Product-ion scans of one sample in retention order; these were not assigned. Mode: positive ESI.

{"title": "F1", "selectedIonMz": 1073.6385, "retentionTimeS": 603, "ms2": {"990.1917": 100, "989.6868": 85, "990.6901": 43, "991.1996": 29, "989.1608": 17, "988.6671": 15, "991.6967": 13, "992.1846": 5, "1070.6343": 4, "990.0538": 3, "1070.2134": 3, "997.6632": 3, "991.1061": 3, "242.2009": 3}}

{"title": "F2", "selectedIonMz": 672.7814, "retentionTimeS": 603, "ms2": {"669.1268": 100, "672.7734": 63, "670.4536": 42, "669.4557": 39, "669.9417": 35, "668.1245": 16, "668.7951": 14, "670.9620": 14, "117.0898": 13, "669.7987": 12, "668.4734": 12, "337.0785": 11, "622.7560": 10, "670.5930": 10}}

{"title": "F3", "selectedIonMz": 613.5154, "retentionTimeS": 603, "ms2": {"613.5145": 100, "611.8961": 25, "611.3922": 22, "87.0462": 9, "337.1120": 8, "611.4741": 7, "611.2017": 4, "90.9688": 3, "333.2806": 3, "438.2833": 3, "609.4068": 3, "163.1369": 3, "211.0564": 3, "609.7412": 3}}

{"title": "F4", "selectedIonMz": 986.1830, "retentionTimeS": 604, "ms2": {"986.1813": 100, "679.4629": 84, "737.5021": 73, "87.0439": 66, "795.5477": 49, "853.5870": 49, "621.4219": 47, "563.3812": 45, "447.2962": 44, "680.4645": 41, "505.3397": 37, "965.6519": 36, "175.1340": 32, "389.2478": 30}}

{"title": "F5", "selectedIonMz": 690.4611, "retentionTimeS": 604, "ms2": {"667.4537": 100, "667.7938": 84, "668.1284": 63, "687.1302": 56, "686.8005": 36, "687.4462": 32, "687.4821": 31, "687.7969": 26, "686.4556": 17, "668.4495": 15, "690.4614": 15, "688.4869": 13, "190.9016": 13, "337.1136": 11}}

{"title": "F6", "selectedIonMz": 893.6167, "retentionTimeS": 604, "ms2": {"893.6132": 100, "891.6365": 31, "891.1324": 29, "87.0451": 15, "889.6775": 14, "891.7225": 12, "582.4432": 12, "886.3840": 12, "99.0789": 10, "289.9094": 10, "233.1725": 10, "891.5713": 10, "301.6960": 9, "890.6970": 9}}

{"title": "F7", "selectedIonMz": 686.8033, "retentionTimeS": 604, "ms2": {"686.8005": 100, "667.7905": 73, "667.4592": 37, "117.0930": 23, "668.1241": 22, "668.4493": 16, "81.0309": 15, "684.4667": 13, "683.5500": 12, "101.0918": 11, "115.0779": 10, "403.2448": 10, "618.5755": 9, "233.1687": 9}}

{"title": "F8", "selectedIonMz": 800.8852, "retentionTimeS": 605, "ms2": {"800.8859": 100, "87.0413": 41, "101.0731": 29, "117.0922": 26, "667.7937": 25, "797.5801": 25, "797.6334": 21, "229.1470": 18, "175.1310": 17, "603.4067": 17, "645.4286": 15, "798.5845": 15, "244.1703": 15, "798.6512": 15}}

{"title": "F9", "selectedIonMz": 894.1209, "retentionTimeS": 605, "ms2": {"894.1241": 100, "891.1384": 24, "891.6350": 22, "87.0423": 14, "891.6973": 13, "235.1580": 13, "892.1478": 11, "117.0928": 11, "248.1677": 10, "784.3144": 10, "427.2996": 9, "190.9211": 8, "295.1873": 8, "513.4590": 8}}

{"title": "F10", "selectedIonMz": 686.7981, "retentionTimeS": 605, "ms2": {"686.7998": 100, "667.7941": 45, "667.4556": 32, "668.1254": 23, "667.4056": 12, "186.1254": 10, "185.1203": 9, "684.3932": 9, "387.2402": 8, "683.5369": 8, "244.1647": 8, "466.2945": 8, "447.3020": 7, "684.4726": 7}}

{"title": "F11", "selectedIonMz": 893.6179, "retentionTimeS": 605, "ms2": {"893.6230": 100, "891.6467": 24, "891.1443": 22, "273.1887": 10, "891.7079": 10, "784.2178": 8, "145.0854": 8, "836.7949": 8, "157.1199": 7, "828.7194": 6, "471.3162": 6, "604.4144": 6, "215.1658": 5, "615.2528": 5}}

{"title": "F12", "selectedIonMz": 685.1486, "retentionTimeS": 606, "ms2": {"467.3066": 100, "117.0911": 96, "667.4493": 82, "668.1193": 75, "248.1617": 74, "247.8290": 63, "677.4371": 58, "619.4108": 51, "685.1432": 47, "305.8550": 46, "682.7080": 45, "365.1278": 39, "416.7532": 39, "186.1255": 38}}

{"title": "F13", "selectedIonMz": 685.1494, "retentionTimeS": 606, "ms2": {"99.0810": 100, "683.4402": 96, "363.9173": 80, "525.3463": 78, "667.4515": 77, "667.8006": 76, "683.1155": 71, "215.1490": 70, "117.0922": 65, "389.2493": 64, "683.4938": 64, "683.5623": 63, "679.4664": 55, "685.1589": 55}}

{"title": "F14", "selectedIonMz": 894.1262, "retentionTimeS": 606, "ms2": {"894.1234": 100, "891.1337": 29, "891.6393": 21, "598.4166": 9, "892.1217": 9, "613.4064": 8, "117.0908": 8, "99.0802": 8, "582.4155": 8, "175.1193": 7, "353.2479": 7, "206.1392": 6, "445.2623": 6, "890.5554": 6}}

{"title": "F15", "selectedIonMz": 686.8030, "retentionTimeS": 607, "ms2": {"686.8021": 100, "667.4670": 14, "685.1487": 11, "668.1237": 7, "679.4572": 6, "117.0944": 6, "684.8056": 6, "247.8379": 5, "684.4710": 5, "215.1464": 5, "447.2867": 5, "563.3770": 4, "244.1699": 4, "684.5577": 4}}

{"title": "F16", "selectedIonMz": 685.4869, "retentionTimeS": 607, "ms2": {"685.4874": 100, "679.4678": 59, "667.4553": 54, "99.0810": 53, "563.3697": 50, "81.0309": 46, "683.5596": 41, "505.3350": 40, "87.0434": 40, "186.1255": 40, "545.3662": 37, "525.3641": 34, "495.8302": 34, "447.2903": 32}}

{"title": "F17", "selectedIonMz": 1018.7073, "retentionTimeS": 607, "ms2": {"1018.7044": 100, "1016.2199": 14, "1016.7265": 11, "989.6741": 10, "1015.7140": 8, "99.0810": 7, "990.1932": 7, "563.3754": 5, "853.6002": 5, "1016.0354": 4, "1015.2266": 4, "115.0744": 3, "1010.3965": 3, "801.7239": 3}}

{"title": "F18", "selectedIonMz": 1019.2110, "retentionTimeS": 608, "ms2": {"1019.2150": 100, "1017.6993": 50, "1016.2222": 11, "1016.7430": 8, "1015.7202": 8, "87.0443": 7, "1017.2403": 7, "990.1971": 6, "1015.2287": 5, "853.5784": 5, "1016.0312": 4, "1017.5527": 4, "186.1268": 4, "936.6304": 4}}

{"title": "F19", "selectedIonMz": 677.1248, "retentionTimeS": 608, "ms2": {"365.1372": 100, "337.1045": 67, "677.1222": 42, "366.1418": 15, "467.8098": 8, "247.1612": 8, "675.1386": 7, "117.0898": 7, "99.0798": 7, "554.3716": 6, "409.2803": 6, "447.2900": 5, "338.1194": 5, "467.3180": 5}}

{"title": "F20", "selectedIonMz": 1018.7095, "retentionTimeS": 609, "ms2": {"1018.7101": 100, "1016.7207": 11, "1016.2261": 8, "1015.7186": 8, "1015.2200": 6, "87.0441": 6, "989.6877": 4, "175.1329": 4, "737.5057": 3, "337.1020": 3, "990.1929": 3, "990.6898": 3, "679.4601": 3, "854.5961": 3}}

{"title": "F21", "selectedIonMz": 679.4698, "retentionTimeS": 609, "ms2": {"365.1371": 100, "337.1046": 58, "677.1224": 31, "677.4095": 28, "676.7894": 23, "366.1377": 23, "338.1107": 11, "677.7963": 9, "676.4611": 8, "175.1357": 5, "99.0792": 5, "447.2975": 5, "408.2576": 4, "233.1720": 4}}

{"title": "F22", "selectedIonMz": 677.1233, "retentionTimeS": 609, "ms2": {"365.1355": 100, "337.1052": 50, "677.1231": 22, "366.1432": 11, "438.2885": 8, "675.4453": 8, "117.0895": 7, "233.1729": 5, "108.0856": 5, "101.0986": 4, "338.1006": 4, "186.1253": 3, "563.3694": 3, "674.5154": 3}}

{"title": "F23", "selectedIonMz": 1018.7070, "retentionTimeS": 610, "ms2": {"1018.7070": 100, "1016.7299": 17, "1016.2178": 15, "1015.2015": 8, "1015.7241": 7, "621.4174": 7, "737.5148": 5, "175.1331": 4, "445.2823": 3, "99.0794": 3, "87.0441": 3, "989.6873": 3, "995.1864": 3, "911.6174": 3}}

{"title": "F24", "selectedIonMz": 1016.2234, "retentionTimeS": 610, "ms2": {"1016.2272": 100, "795.5491": 24, "679.4691": 19, "563.3691": 17, "853.5836": 17, "175.1342": 16, "621.4133": 16, "735.4981": 15, "447.2994": 14, "680.4609": 12, "995.1859": 12, "99.0803": 11, "157.1056": 11, "852.5732": 11}}

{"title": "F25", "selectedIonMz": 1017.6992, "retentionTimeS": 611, "ms2": {"1017.6993": 100, "1015.7056": 14, "1015.2111": 12, "117.0893": 9, "853.5932": 8, "175.1352": 7, "995.6768": 6, "389.2496": 6, "737.4938": 6, "995.1883": 5, "563.3772": 5, "619.3978": 4, "735.4656": 4, "87.0457": 4}}

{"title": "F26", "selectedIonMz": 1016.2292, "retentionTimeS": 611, "ms2": {"1016.2354": 100, "679.4617": 32, "1013.7388": 32, "621.4232": 26, "994.6780": 26, "796.5546": 24, "505.3413": 23, "680.4560": 20, "995.6705": 20, "995.1908": 19, "99.0851": 18, "563.3842": 18, "795.5394": 17, "853.5919": 17}}

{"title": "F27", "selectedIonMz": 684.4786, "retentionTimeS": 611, "ms2": {"117.0913": 100, "447.2938": 83, "684.4801": 73, "81.0319": 71, "621.4235": 66, "325.2188": 58, "438.2932": 57, "99.0810": 57, "505.3335": 57, "679.4609": 55, "267.1801": 54, "186.1251": 51, "496.3395": 47, "467.8124": 46}}

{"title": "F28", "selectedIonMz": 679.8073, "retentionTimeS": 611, "ms2": {"365.1371": 100, "337.1050": 53, "676.7906": 27, "677.4111": 27, "677.1255": 25, "366.1399": 20, "677.4537": 18, "117.0902": 14, "233.1726": 11, "447.2999": 10, "247.8310": 10, "267.1770": 9, "677.7979": 9, "81.0324": 9}}

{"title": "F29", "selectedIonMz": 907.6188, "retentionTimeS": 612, "ms2": {"907.6166": 100, "905.6437": 29, "905.1272": 19, "884.6088": 9, "904.6298": 9, "885.0809": 9, "157.1270": 9, "115.0738": 8, "865.5933": 8, "885.5977": 7, "855.5797": 7, "863.5705": 7, "903.1402": 7, "886.6008": 6}}

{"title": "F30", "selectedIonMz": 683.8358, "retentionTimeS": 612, "ms2": {"366.1399": 100, "447.2921": 86, "389.2543": 83, "679.4619": 78, "438.2893": 73, "563.3796": 60, "621.4212": 59, "267.1802": 58, "505.3360": 57, "467.3047": 55, "117.0918": 54, "175.1320": 53, "680.4691": 53, "244.1671": 49}}

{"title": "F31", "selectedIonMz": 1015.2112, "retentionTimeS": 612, "ms2": {"1015.2009": 100, "87.0442": 79, "737.4966": 53, "679.4680": 50, "1012.7370": 44, "795.5402": 41, "99.0794": 39, "1013.2328": 38, "680.4678": 36, "994.6535": 34, "853.5896": 33, "505.3387": 33, "995.1729": 32, "854.5808": 31}}

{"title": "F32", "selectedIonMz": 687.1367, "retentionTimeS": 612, "ms2": {"687.1376": 100, "685.4863": 7, "685.1514": 7, "685.4398": 6, "267.1756": 3, "247.8299": 3, "305.8725": 3, "117.0911": 3, "684.8104": 3, "679.4628": 3, "215.1459": 3, "505.3369": 2, "467.3078": 2, "563.3776": 2}}

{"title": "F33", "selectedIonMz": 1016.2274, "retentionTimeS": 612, "ms2": {"1016.2258": 100, "87.0445": 24, "175.1322": 24, "679.4526": 20, "737.5051": 19, "995.1691": 17, "99.0798": 14, "680.4583": 14, "1012.7157": 14, "621.4223": 14, "969.6827": 13, "117.0897": 13, "995.6880": 13, "795.5398": 13}}

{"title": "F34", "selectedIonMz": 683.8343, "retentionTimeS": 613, "ms2": {"447.2935": 100, "117.0910": 55, "366.1376": 55, "247.8311": 54, "679.4614": 53, "87.0434": 51, "175.1332": 49, "438.2901": 47, "215.1441": 44, "389.2514": 43, "99.0800": 42, "267.1798": 42, "621.4207": 39, "365.1330": 38}}

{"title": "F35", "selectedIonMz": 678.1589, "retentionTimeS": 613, "ms2": {"365.1363": 100, "337.1064": 43, "117.0903": 19, "366.1403": 16, "175.1334": 16, "389.2559": 13, "447.2867": 11, "338.1069": 10, "186.1275": 10, "267.1751": 9, "215.1470": 8, "563.3768": 8, "247.8302": 7, "675.4601": 7}}

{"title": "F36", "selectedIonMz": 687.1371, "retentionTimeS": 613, "ms2": {"687.1382": 100, "685.4862": 6, "685.1490": 5, "685.4350": 5, "81.0311": 4, "679.4665": 4, "117.0908": 3, "99.0801": 3, "684.8074": 3, "438.2873": 3, "175.1334": 3, "186.1239": 3, "389.2551": 3, "684.4772": 2}}

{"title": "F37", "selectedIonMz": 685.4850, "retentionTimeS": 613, "ms2": {"685.4817": 100, "679.4634": 89, "117.0909": 85, "447.2927": 71, "325.2172": 64, "505.3368": 59, "186.1215": 52, "267.1775": 52, "563.3800": 50, "305.8713": 49, "175.1321": 49, "99.0804": 48, "233.1749": 47, "87.0442": 40}}

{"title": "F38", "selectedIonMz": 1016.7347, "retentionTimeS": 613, "ms2": {"1016.7222": 100, "1015.2122": 94, "87.0443": 46, "795.5399": 37, "563.3707": 33, "853.5826": 32, "621.4138": 30, "737.4954": 27, "995.1710": 22, "796.5413": 20, "679.4592": 19, "911.6229": 18, "1014.7653": 18, "1013.7518": 18}}

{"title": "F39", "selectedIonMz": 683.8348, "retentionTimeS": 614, "ms2": {"679.4610": 100, "117.0909": 87, "447.2900": 84, "175.1331": 78, "621.4159": 74, "389.2539": 70, "563.3818": 65, "438.2892": 63, "99.0820": 55, "409.2691": 52, "680.4610": 51, "233.1738": 47, "273.1892": 46, "366.1383": 45}}

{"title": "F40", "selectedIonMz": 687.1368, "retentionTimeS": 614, "ms2": {"687.1366": 100, "685.4349": 10, "685.1509": 5, "679.4573": 4, "438.2892": 3, "447.2929": 3, "117.0908": 3, "247.8294": 3, "505.3338": 3, "325.2184": 3, "175.1335": 2, "267.1785": 2, "621.4203": 2, "684.7991": 2}}

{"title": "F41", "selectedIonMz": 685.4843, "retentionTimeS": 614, "ms2": {"447.2937": 100, "621.4175": 91, "117.0911": 84, "679.4592": 84, "505.3343": 81, "305.8726": 80, "467.3087": 71, "563.3741": 65, "409.2655": 62, "496.3311": 60, "233.1749": 57, "680.4623": 51, "389.2513": 50, "273.1882": 46}}

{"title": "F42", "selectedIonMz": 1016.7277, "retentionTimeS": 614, "ms2": {"1016.7313": 100, "1015.2030": 40, "737.4962": 31, "87.0436": 29, "795.5358": 28, "117.0910": 23, "995.1724": 20, "853.5916": 20, "679.4612": 17, "563.3734": 17, "621.4194": 15, "99.0800": 14, "854.5936": 14, "505.3385": 13}}

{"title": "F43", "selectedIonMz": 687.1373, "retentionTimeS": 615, "ms2": {"687.1382": 100, "685.4365": 53, "685.1510": 7, "679.4627": 4, "117.0906": 3, "247.8316": 3, "447.2926": 3, "267.1781": 3, "438.2869": 2, "505.3344": 2, "563.3745": 2, "175.1330": 2, "305.8727": 2, "215.1438": 2}}

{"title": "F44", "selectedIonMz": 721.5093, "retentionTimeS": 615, "ms2": {"685.4359": 100, "663.4543": 17, "721.5084": 17, "686.4385": 14, "495.2641": 8, "664.4567": 7, "439.2005": 5, "607.3856": 5, "551.3239": 4, "383.1378": 4, "496.2709": 4, "705.5070": 3, "440.2072": 3, "327.0777": 2}}

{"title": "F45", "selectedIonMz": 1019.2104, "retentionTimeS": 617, "ms2": {"1019.2110": 100, "1017.6884": 17, "1016.7332": 11, "1016.2253": 11, "1017.2330": 7, "1015.7093": 3, "1015.2063": 2, "87.0452": 2, "737.5075": 2, "795.5432": 2, "679.4572": 2, "621.4183": 2, "389.2557": 2, "853.5905": 2}}

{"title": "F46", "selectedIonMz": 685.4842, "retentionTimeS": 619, "ms2": {"679.4644": 100, "621.4222": 65, "117.0907": 64, "447.2938": 63, "305.8719": 59, "467.3114": 57, "505.3332": 57, "99.0810": 55, "186.1246": 52, "247.8311": 48, "233.1745": 45, "215.1477": 44, "175.1328": 44, "157.1225": 42}}

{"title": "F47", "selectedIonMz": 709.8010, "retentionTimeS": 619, "ms2": {"686.8073": 100, "687.1386": 86, "365.1348": 67, "706.1503": 36, "687.4759": 35, "687.8101": 26, "706.4841": 25, "366.1375": 15, "706.8251": 14, "688.1518": 12, "707.5037": 9, "707.4289": 9, "337.1057": 8, "686.4653": 8}}

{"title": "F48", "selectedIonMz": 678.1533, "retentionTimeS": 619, "ms2": {"365.1358": 100, "337.1044": 39, "663.4562": 34, "438.2914": 26, "495.2658": 22, "439.2069": 20, "99.0809": 20, "117.0927": 19, "505.3342": 19, "409.2700": 19, "389.2506": 19, "621.4224": 18, "467.3066": 18, "551.3284": 16}}

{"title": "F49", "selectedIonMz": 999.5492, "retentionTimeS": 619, "ms2": {"337.1052": 100, "338.1064": 28, "685.4352": 21, "686.4388": 8, "339.1069": 5, "337.0628": 3, "117.0879": 3, "687.4299": 3, "999.5592": 3, "137.1084": 2, "341.2370": 2, "996.6885": 2}}

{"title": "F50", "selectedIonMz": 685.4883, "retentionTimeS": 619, "ms2": {"679.4647": 100, "117.0912": 74, "447.2938": 71, "267.1794": 70, "247.8302": 69, "438.2921": 64, "505.3352": 62, "175.1329": 61, "563.3785": 57, "99.0800": 57, "525.3502": 56, "621.4186": 55, "389.2508": 53, "305.8724": 51}}

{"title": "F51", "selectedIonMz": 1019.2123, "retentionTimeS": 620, "ms2": {"1019.2102": 100, "1016.2266": 10, "1017.6843": 10, "1016.7292": 10, "1017.2354": 7, "737.5031": 2, "621.4210": 2, "679.4645": 2, "447.2899": 2, "795.5414": 2, "1015.6942": 2, "853.5876": 2, "505.3383": 2, "1015.2097": 1}}

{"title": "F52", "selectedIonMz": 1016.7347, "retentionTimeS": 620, "ms2": {"1016.7351": 100, "737.5028": 26, "911.6299": 25, "621.4188": 23, "563.3773": 23, "1015.2061": 22, "853.5939": 22, "969.6731": 21, "679.4651": 21, "87.0444": 20, "447.2976": 19, "854.5889": 19, "505.3355": 18, "795.5425": 17}}

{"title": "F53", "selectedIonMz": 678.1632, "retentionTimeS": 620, "ms2": {"365.1356": 100, "337.1044": 47, "409.2672": 28, "663.4507": 26, "447.2961": 23, "366.1407": 23, "247.8324": 23, "438.2904": 21, "117.0900": 21, "99.0815": 19, "621.4167": 17, "505.3344": 16, "267.1785": 16, "496.3272": 16}}

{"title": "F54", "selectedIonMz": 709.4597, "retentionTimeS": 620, "ms2": {"365.1386": 100, "687.1405": 81, "686.8033": 65, "687.4757": 58, "706.1473": 52, "705.8150": 50, "706.4833": 38, "687.8098": 35, "706.8152": 23, "707.4887": 19, "366.1429": 17, "707.1542": 14, "705.4837": 12, "688.1389": 11}}

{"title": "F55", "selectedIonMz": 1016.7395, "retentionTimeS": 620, "ms2": {"1016.7341": 100, "737.5041": 17, "1015.2077": 15, "795.5421": 14, "679.4632": 13, "563.3788": 10, "117.0911": 9, "911.6265": 9, "853.5844": 9, "621.4174": 8, "796.5403": 7, "1013.7552": 6, "447.3005": 6, "738.5115": 6}}

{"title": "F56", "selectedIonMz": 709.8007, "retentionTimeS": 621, "ms2": {"687.1390": 100, "365.1355": 94, "706.4851": 78, "686.8041": 77, "687.4694": 41, "706.1453": 37, "366.1430": 37, "706.8212": 34, "687.8140": 17, "707.1492": 13, "707.4923": 12, "688.1419": 11, "705.8174": 10, "337.1095": 8}}

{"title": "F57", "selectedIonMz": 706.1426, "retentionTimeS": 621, "ms2": {"365.1376": 100, "706.1501": 85, "687.1342": 59, "686.8059": 50, "687.4714": 35, "704.4849": 18, "366.1392": 18, "704.1461": 13, "687.8104": 13, "703.5591": 12, "703.8213": 12, "437.2787": 9, "703.5151": 8, "409.2676": 7}}

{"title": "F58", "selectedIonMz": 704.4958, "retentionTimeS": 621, "ms2": {"365.1359": 100, "687.1360": 18, "686.8056": 18, "702.5271": 9, "81.0298": 9, "701.5487": 8, "701.3850": 7, "671.4528": 7, "313.1947": 7, "702.1780": 7, "117.0900": 6, "286.2229": 6, "233.1712": 5, "99.0783": 5}}

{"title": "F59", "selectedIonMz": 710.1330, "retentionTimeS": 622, "ms2": {"365.1371": 100, "687.1331": 74, "686.8052": 66, "687.4792": 58, "706.4751": 52, "706.8177": 44, "707.1510": 32, "706.1423": 31, "366.1348": 30, "687.8068": 28, "688.1349": 14, "707.4975": 14, "708.4877": 8, "337.1075": 6}}

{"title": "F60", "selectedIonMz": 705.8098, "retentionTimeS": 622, "ms2": {"705.8123": 100, "365.1360": 56, "687.1385": 35, "686.8054": 28, "687.4736": 17, "704.1583": 15, "366.1395": 11, "703.8213": 9, "117.0905": 7, "273.1846": 6, "81.0303": 6, "337.0963": 5, "561.3729": 5, "233.1757": 5}}

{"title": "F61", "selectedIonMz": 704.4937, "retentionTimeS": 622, "ms2": {"365.1364": 100, "686.8028": 41, "687.1365": 25, "704.5025": 22, "285.8558": 18, "366.1397": 13, "175.1394": 12, "702.5228": 10, "87.0444": 10, "447.2954": 9, "702.8206": 8, "115.0743": 8, "687.4743": 8, "117.0906": 8}}

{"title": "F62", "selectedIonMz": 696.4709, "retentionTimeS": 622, "ms2": {"696.4630": 100, "117.0908": 19, "693.1306": 16, "694.7258": 15, "694.8195": 14, "247.1527": 13, "694.4899": 12, "692.4706": 11, "466.3156": 11, "693.5854": 11, "621.4202": 11, "247.8312": 11, "371.2086": 10, "495.3343": 10}}

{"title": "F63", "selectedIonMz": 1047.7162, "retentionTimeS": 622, "ms2": {"1047.7174": 100, "1018.7136": 37, "1019.2084": 22, "1045.7506": 18, "1044.2365": 17, "1019.7092": 15, "1044.7207": 15, "1043.6786": 12, "1044.1351": 11, "175.1278": 9, "1045.1793": 8, "1045.0402": 7, "559.3804": 7, "1045.6661": 7}}

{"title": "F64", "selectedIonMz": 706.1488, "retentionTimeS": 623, "ms2": {"706.1479": 100, "365.1372": 46, "686.8026": 32, "687.1382": 28, "687.4736": 26, "704.1517": 21, "704.4993": 18, "366.1417": 13, "703.8179": 12, "687.8063": 7, "703.5726": 6, "117.0942": 5, "101.0979": 4, "305.8755": 4}}

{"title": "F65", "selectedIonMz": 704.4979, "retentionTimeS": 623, "ms2": {"365.1357": 100, "687.1436": 22, "702.4848": 13, "619.4105": 13, "175.1300": 11, "233.1732": 11, "117.0935": 11, "679.4632": 10, "686.8132": 9, "561.3646": 8, "200.1190": 8, "445.2833": 8, "702.5505": 8, "687.4811": 7}}

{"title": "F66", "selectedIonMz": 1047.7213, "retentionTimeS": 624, "ms2": {"1047.7262": 100, "1045.2462": 22, "1044.7327": 19, "1044.2325": 18, "1019.2231": 11, "1045.7517": 11, "87.0437": 9, "1018.7051": 7, "203.1314": 5, "1020.2107": 4, "1019.6973": 4, "1045.6693": 3, "1024.2174": 3, "302.1972": 3}}

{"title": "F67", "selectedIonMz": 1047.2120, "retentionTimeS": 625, "ms2": {"1047.2119": 100, "1045.2321": 17, "1044.2296": 10, "87.0425": 9, "203.1260": 7, "1044.7323": 6, "1018.7049": 6, "1024.7194": 5, "81.0321": 5, "853.6177": 4, "389.2691": 4, "399.2385": 4, "338.1185": 3, "1025.6637": 3}}

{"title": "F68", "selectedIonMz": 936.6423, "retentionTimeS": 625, "ms2": {"936.6357": 100, "934.6632": 38, "934.1652": 25, "913.6282": 18, "933.6121": 17, "932.6363": 15, "934.7309": 14, "933.7552": 12, "853.5930": 12, "649.4340": 11, "914.1389": 11, "226.9571": 10, "101.0943": 9, "597.3978": 9}}

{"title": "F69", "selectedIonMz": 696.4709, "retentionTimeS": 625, "ms2": {"696.4672": 100, "693.4472": 28, "87.0440": 17, "81.0318": 16, "693.5740": 16, "559.5245": 14, "117.0863": 14, "694.8128": 14, "380.2532": 13, "693.6068": 12, "694.4782": 12, "371.2312": 12, "157.1003": 11, "325.2168": 11}}

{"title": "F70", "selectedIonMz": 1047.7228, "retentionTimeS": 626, "ms2": {"1047.7267": 100, "1045.2482": 18, "1044.2333": 14, "1044.7295": 14, "1045.7435": 10, "87.0436": 8, "1018.7199": 6, "1019.7026": 4, "1019.2285": 4, "679.4600": 3, "337.1005": 3, "203.1281": 3, "737.4974": 3, "1024.2421": 3}}

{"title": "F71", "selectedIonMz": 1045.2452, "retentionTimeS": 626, "ms2": {"1045.2380": 100, "87.0453": 77, "1042.2618": 30, "737.4871": 29, "171.1019": 26, "1023.7087": 23, "175.1356": 22, "1024.1884": 21, "503.3083": 20, "203.1297": 13, "563.3901": 13, "1025.2236": 13, "1029.3741": 13, "995.6686": 13}}

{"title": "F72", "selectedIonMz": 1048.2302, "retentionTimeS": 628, "ms2": {"1048.2316": 100, "1046.7064": 78, "1045.2419": 19, "1044.2357": 14, "1045.7504": 14, "1044.7382": 12, "1046.2559": 10, "87.0434": 7, "1023.6958": 6, "117.0890": 5, "795.5521": 3, "1024.7157": 3, "737.4973": 3, "81.0341": 3}}

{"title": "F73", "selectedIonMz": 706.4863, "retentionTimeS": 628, "ms2": {"706.4854": 100, "365.1360": 11, "704.4932": 9, "704.8328": 6, "117.0911": 4, "325.2216": 4, "704.1528": 3, "305.8727": 3, "563.3760": 3, "679.4643": 3, "99.0810": 3, "87.0428": 3, "306.2069": 3, "267.1786": 3}}

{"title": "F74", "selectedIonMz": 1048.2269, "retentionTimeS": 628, "ms2": {"1048.2271": 100, "1046.7081": 57, "1045.2399": 12, "1044.7317": 9, "1045.7566": 9, "1044.2357": 9, "1046.2563": 7, "1023.7097": 4, "1024.2153": 4, "203.1269": 4, "87.0435": 3, "117.0906": 3, "157.1225": 3, "679.4642": 2}}

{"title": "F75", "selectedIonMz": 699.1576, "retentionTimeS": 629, "ms2": {"696.7997": 100, "117.0914": 97, "696.4704": 95, "679.4553": 76, "447.2962": 73, "175.1354": 71, "621.4244": 68, "99.0805": 67, "525.3567": 66, "696.1360": 65, "559.5184": 65, "87.0434": 61, "247.8347": 50, "302.2095": 48}}

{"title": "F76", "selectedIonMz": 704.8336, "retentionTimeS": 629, "ms2": {"704.8347": 100, "365.1346": 76, "679.4654": 66, "267.1790": 51, "621.4208": 48, "87.0435": 45, "447.2963": 45, "409.2680": 43, "389.2514": 41, "81.0311": 39, "305.8740": 36, "467.3090": 36, "286.8590": 35, "496.3304": 34}}

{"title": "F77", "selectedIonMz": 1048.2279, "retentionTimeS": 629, "ms2": {"1048.2302": 100, "1046.7063": 51, "1045.7562": 13, "1045.2468": 11, "1044.7301": 9, "1024.2030": 7, "1044.2327": 7, "1046.2556": 7, "1023.7028": 4, "87.0431": 3, "99.0811": 3, "1024.7083": 3, "854.5871": 2, "853.5701": 2}}

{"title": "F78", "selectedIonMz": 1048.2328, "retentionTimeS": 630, "ms2": {"1048.2281": 100, "1046.7021": 42, "1045.2473": 12, "1045.7606": 10, "1046.2550": 7, "1044.7269": 6, "1044.2354": 6, "87.0448": 4, "679.4596": 3, "1023.7073": 3, "853.5942": 3, "505.3418": 3, "1024.2051": 2, "795.5571": 2}}

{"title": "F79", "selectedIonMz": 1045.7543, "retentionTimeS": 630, "ms2": {"1045.7522": 100, "1044.2189": 71, "87.0431": 35, "679.4542": 30, "505.3361": 28, "911.6310": 24, "853.5873": 22, "795.5347": 21, "1024.1899": 18, "737.5031": 17, "1042.7623": 16, "622.4128": 15, "117.0907": 15, "563.3876": 13}}

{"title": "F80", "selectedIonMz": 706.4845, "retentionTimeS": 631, "ms2": {"706.4835": 100, "704.8284": 8, "704.4890": 6, "365.1353": 5, "704.1461": 3, "117.0898": 2, "305.8717": 2, "438.2894": 2, "409.2712": 2, "99.0801": 2, "496.3303": 2, "563.3795": 2, "621.4180": 2, "81.0306": 2}}

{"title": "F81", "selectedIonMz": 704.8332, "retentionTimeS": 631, "ms2": {"704.8337": 100, "365.1359": 77, "447.2867": 55, "438.2870": 49, "679.4592": 48, "389.2500": 48, "621.4142": 48, "117.0899": 46, "99.0816": 45, "505.3369": 44, "87.0441": 44, "325.2189": 39, "267.1760": 38, "157.1222": 36}}

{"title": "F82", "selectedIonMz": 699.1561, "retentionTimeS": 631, "ms2": {"117.0901": 100, "447.2910": 87, "679.4602": 65, "87.0430": 63, "563.3770": 63, "409.2672": 57, "525.3456": 56, "505.3336": 52, "247.8280": 51, "99.0791": 50, "81.0316": 43, "696.4675": 40, "175.1331": 40, "380.2486": 39}}

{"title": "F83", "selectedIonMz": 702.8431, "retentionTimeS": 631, "ms2": {"447.2919": 100, "389.2516": 85, "679.4598": 78, "247.8302": 76, "117.0907": 76, "438.7886": 74, "99.0815": 71, "273.1841": 69, "621.4153": 68, "267.1782": 65, "409.2685": 65, "496.3261": 57, "175.1326": 56, "365.1368": 53}}

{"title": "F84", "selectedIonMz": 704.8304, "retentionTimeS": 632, "ms2": {"704.8329": 100, "365.1364": 50, "305.8723": 43, "679.4611": 36, "117.0898": 34, "325.2203": 33, "175.1317": 29, "81.0310": 28, "496.3308": 27, "438.2858": 25, "467.3086": 25, "99.0802": 24, "621.4144": 23, "505.3399": 22}}

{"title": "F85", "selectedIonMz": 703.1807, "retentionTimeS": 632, "ms2": {"117.0900": 100, "679.4636": 93, "505.3339": 82, "99.0794": 81, "447.2922": 81, "365.1367": 78, "305.8734": 76, "438.2893": 74, "389.2518": 72, "186.1246": 67, "267.1785": 65, "175.1325": 64, "233.1771": 64, "467.3071": 59}}

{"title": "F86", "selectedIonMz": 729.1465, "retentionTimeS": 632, "ms2": {"685.4346": 100, "706.1479": 97, "706.4772": 89, "727.4730": 57, "686.4393": 52, "706.8185": 43, "707.1530": 19, "687.4507": 18, "705.4680": 18, "725.4807": 17, "726.6048": 15, "87.0434": 14, "725.8257": 13, "707.4896": 11}}

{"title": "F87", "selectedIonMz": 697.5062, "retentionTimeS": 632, "ms2": {"247.8306": 100, "117.0902": 95, "81.0321": 94, "409.2690": 91, "389.2554": 89, "267.1795": 87, "496.3311": 82, "505.3378": 81, "438.2863": 81, "447.2966": 80, "175.1313": 74, "525.3481": 68, "244.1658": 67, "302.2040": 65}}

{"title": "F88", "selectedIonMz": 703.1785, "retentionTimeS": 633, "ms2": {"447.2896": 100, "438.2884": 98, "679.4595": 94, "389.2523": 85, "505.3356": 84, "621.4164": 66, "325.2194": 64, "117.0928": 60, "99.0808": 57, "175.1343": 51, "267.1800": 48, "496.3293": 48, "365.1383": 47, "409.2632": 47}}

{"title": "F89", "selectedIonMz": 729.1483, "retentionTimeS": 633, "ms2": {"706.4818": 100, "706.1517": 82, "706.8211": 72, "685.4335": 69, "727.4667": 53, "707.1521": 36, "686.4384": 28, "725.4959": 19, "725.8255": 14, "87.0430": 14, "687.4509": 11, "725.5992": 9, "707.4798": 8, "725.9941": 8}}

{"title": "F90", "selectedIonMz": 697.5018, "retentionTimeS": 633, "ms2": {"117.0906": 100, "438.2867": 90, "409.2683": 87, "247.8298": 85, "496.3287": 84, "99.0800": 72, "447.2989": 72, "505.3384": 69, "267.1811": 66, "621.4153": 64, "525.3534": 63, "248.1662": 62, "525.8549": 56, "380.2464": 56}}

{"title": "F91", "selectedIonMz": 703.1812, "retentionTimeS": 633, "ms2": {"447.2908": 100, "505.3352": 99, "679.4598": 92, "467.3077": 85, "99.0812": 79, "215.1448": 78, "87.0438": 76, "365.1381": 74, "117.0911": 74, "305.8746": 71, "621.4194": 67, "186.1261": 66, "409.2679": 64, "496.3288": 63}}

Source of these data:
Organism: Homo sapiens
Acquired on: maXis
Material: feces
Data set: Danone fermentation study
